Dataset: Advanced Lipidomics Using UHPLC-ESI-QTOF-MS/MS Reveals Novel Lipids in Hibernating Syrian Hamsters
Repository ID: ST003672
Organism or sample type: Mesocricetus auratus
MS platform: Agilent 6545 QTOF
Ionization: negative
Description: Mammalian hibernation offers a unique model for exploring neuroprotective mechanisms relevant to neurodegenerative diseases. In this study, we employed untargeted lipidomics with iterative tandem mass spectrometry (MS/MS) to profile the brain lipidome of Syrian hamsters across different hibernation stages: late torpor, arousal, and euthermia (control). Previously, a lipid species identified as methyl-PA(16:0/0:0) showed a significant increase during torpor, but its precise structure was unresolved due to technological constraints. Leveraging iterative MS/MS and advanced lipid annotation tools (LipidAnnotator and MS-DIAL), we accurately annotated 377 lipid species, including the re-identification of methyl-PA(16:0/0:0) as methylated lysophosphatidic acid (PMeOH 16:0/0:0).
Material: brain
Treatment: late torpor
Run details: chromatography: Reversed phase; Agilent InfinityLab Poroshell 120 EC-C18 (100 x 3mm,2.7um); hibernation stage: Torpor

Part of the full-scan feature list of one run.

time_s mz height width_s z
41 285.073 8.9e4 4 1
41 304.086 1.8e4 4 1
41 325.065 9.2e3 2 1
42 500.082 1.4e4 2 1
42 188.056 1.3e4 3 -
42 174.041 9.6e4 3 1
42 130.051 4.0e4 3 1
42 401.050 3.1e4 2 1
42 138.970 2.4e4 2 -
42 195.992 1.9e4 2 -
43 273.038 1.2e5 2 1
43 582.144 4.4e4 1 1
43 577.129 3.7e4 2 1
43 328.034 3.5e4 2 1
43 406.066 2.4e4 2 1
43 314.018 2.1e4 2 1
43 152.002 1.4e4 2 -
43 549.128 1.1e4 2 -
43 128.035 4.7e5 2 1
43 187.072 3.3e5 2 1
43 122.969 2.8e5 2 -
43 303.083 1.4e5 4 -
43 296.008 1.3e5 2 1
43 308.098 8.5e4 2 1
43 146.046 5.6e4 2 1
43 124.991 5.1e4 2 -
43 240.018 4.7e4 2 -
43 166.017 3.5e4 2 -
43 102.056 3.5e4 4 1
43 322.114 3.4e4 2 1
43 125.072 3.1e4 2 1
43 210.007 2.6e4 2 -
43 105.019 2.0e4 2 -
43 133.014 1.9e4 2 -
43 115.003 1.9e4 4 -
43 173.056 1.7e4 2 -
43 134.894 1.5e4 2 -
43 245.042 1.5e4 2 -
43 259.022 1.4e4 2 -
43 123.968 1.4e4 2 -
43 143.082 1.4e4 2 -
43 178.017 1.4e4 2 -
43 185.021 1.3e4 2 -
43 217.083 1.1e4 2 -
43 127.051 1.0e4 2 -
43 198.988 9.0e3 2 -
43 218.994 8.9e3 2 -
43 167.021 8.8e3 2 -
43 124.966 8.5e3 2 -
43 290.088 7.6e3 2 -
43 216.978 7.6e3 2 -
44 132.030 4.2e4 2 -
44 140.035 3.5e4 2 -
44 190.017 2.9e4 2 -
44 218.103 2.2e4 2 1
44 112.040 2.1e4 2 -
44 165.040 1.8e4 2 -
44 218.012 1.3e4 2 -
44 191.019 1.0e4 2 -
44 163.039 8.5e3 4 -
44 195.050 7.9e3 2 -
44 118.904 6.6e4 2 -
44 116.907 6.6e4 2 -
44 120.901 2.0e4 2 -
44 161.045 1.2e4 4 -
45 179.056 8.5e4 3 -
45 118.992 7.1e4 3 1
45 151.026 7.0e4 4 -
45 267.073 1.4e4 3 1
45 124.007 7.9e4 3 1
45 162.982 2.9e4 3 1
45 955.971 2.9e4 4 1
45 112.986 1.2e4 3 -
45 183.005 9.7e3 3 -
46 141.017 8.2e4 3 1
46 145.062 4.6e4 8 1
46 1081.899 1.5e4 3 1
46 130.061 1.1e4 3 -
46 172.025 9.0e3 9 1
46 135.031 5.9e4 6 1
46 156.991 1.3e4 4 1
46 112.051 1.3e4 3 -
46 114.056 1.2e4 3 1
47 134.047 3.8e4 3 -
47 111.020 3.7e4 3 1
47 118.051 2.3e4 6 -
47 116.072 9.1e3 3 1
48 130.087 3.0e4 4 1
48 104.035 1.8e4 7 -
49 164.071 1.5e4 3 1
49 144.045 1.5e4 3 -
49 180.066 1.1e4 3 -
49 148.041 8.6e3 3 -
50 239.067 1.1e4 2 1
50 121.029 9.1e3 3 -
51 135.044 1.8e4 2 1
51 193.089 8.6e3 3 1
52 368.059 2.7e4 3 1
52 151.038 1.3e4 2 -
52 352.064 1.0e4 2 1
